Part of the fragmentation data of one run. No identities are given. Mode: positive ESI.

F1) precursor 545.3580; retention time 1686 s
545.3731 (100)

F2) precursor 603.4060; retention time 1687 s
602.4040 (2), 603.4158 (100)

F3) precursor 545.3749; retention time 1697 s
543.3475 (1), 545.3726 (100)

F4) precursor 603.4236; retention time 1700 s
603.4160 (100)

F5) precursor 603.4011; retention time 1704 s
603.4160 (100)

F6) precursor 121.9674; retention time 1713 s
106.0657 (88), 107.0736 (100), 120.0819 (34)

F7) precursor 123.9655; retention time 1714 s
106.0660 (10), 107.0735 (13), 108.0746 (1), 120.0812 (2), 121.0901 (11), 122.0979 (100)

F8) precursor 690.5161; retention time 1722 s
226.9573 (5), 690.5131 (100)

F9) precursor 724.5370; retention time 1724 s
226.9542 (4), 724.5338 (100)

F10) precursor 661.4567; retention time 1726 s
158.9663 (12), 226.9532 (6), 243.9432 (3), 326.8811 (5), 661.4563 (100)

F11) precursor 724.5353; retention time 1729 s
226.9562 (1), 352.9011 (1), 700.8488 (2), 701.1908 (1), 712.7849 (2), 722.5419 (1), 722.7689 (1), 722.9026 (1), 722.9628 (1), 724.5374 (100)

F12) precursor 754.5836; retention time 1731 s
226.9524 (5), 735.2104 (2), 739.2681 (3), 739.6772 (2), 740.2944 (3), 742.1332 (2), 742.2974 (2), 742.4749 (3), 753.0328 (4), 754.5822 (100)

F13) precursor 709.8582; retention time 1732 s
690.1754 (4), 690.5135 (3), 690.8409 (3), 695.6588 (3), 698.5980 (3), 707.8376 (2), 708.0573 (3), 708.0939 (6), 708.2852 (6), 709.8617 (100)

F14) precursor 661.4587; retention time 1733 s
158.9655 (6), 226.9556 (5), 388.8591 (3), 659.1628 (4), 659.4974 (3), 659.7122 (3), 659.7912 (3), 661.4565 (100)

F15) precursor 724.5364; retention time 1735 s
226.9531 (3), 352.9046 (1), 701.1970 (2), 706.7560 (2), 710.4572 (2), 722.4634 (1), 722.5234 (1), 722.8550 (2), 722.9474 (2), 724.5364 (100)

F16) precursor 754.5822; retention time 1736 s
226.9546 (9), 736.2616 (3), 738.7881 (3), 739.0355 (3), 739.2851 (3), 739.8727 (3), 743.0847 (3), 752.5107 (3), 753.0480 (3), 754.5828 (100)

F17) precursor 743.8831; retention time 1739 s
226.9566 (9), 430.9186 (5), 720.8755 (6), 724.2068 (12), 724.5374 (8), 727.7686 (6), 742.0227 (4), 742.1324 (5), 742.2993 (8), 743.8855 (100)

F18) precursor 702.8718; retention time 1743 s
90.9773 (2), 158.9667 (7), 226.9556 (100), 227.9584 (3), 294.9440 (15), 362.9315 (59), 430.9192 (31), 498.9053 (2), 700.8536 (5), 701.1960 (9)

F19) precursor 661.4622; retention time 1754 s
320.8657 (3), 661.4575 (100)

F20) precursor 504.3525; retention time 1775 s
445.2785 (10), 463.1110 (5), 504.3496 (100)

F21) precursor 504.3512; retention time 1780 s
445.2709 (8), 478.3337 (10), 504.3503 (100)

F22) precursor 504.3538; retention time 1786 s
327.6055 (9), 445.2729 (11), 504.3495 (100)

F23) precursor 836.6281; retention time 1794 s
184.0769 (100), 836.6285 (30)

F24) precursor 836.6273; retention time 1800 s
184.0763 (100), 185.0777 (5), 836.6264 (31)

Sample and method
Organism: Desmonostoc sp.
Acquired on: impact
Fraction: BA5
Strain: Cc2 (strain 142)
Project: Fractionation of strain 142 and 5
Repository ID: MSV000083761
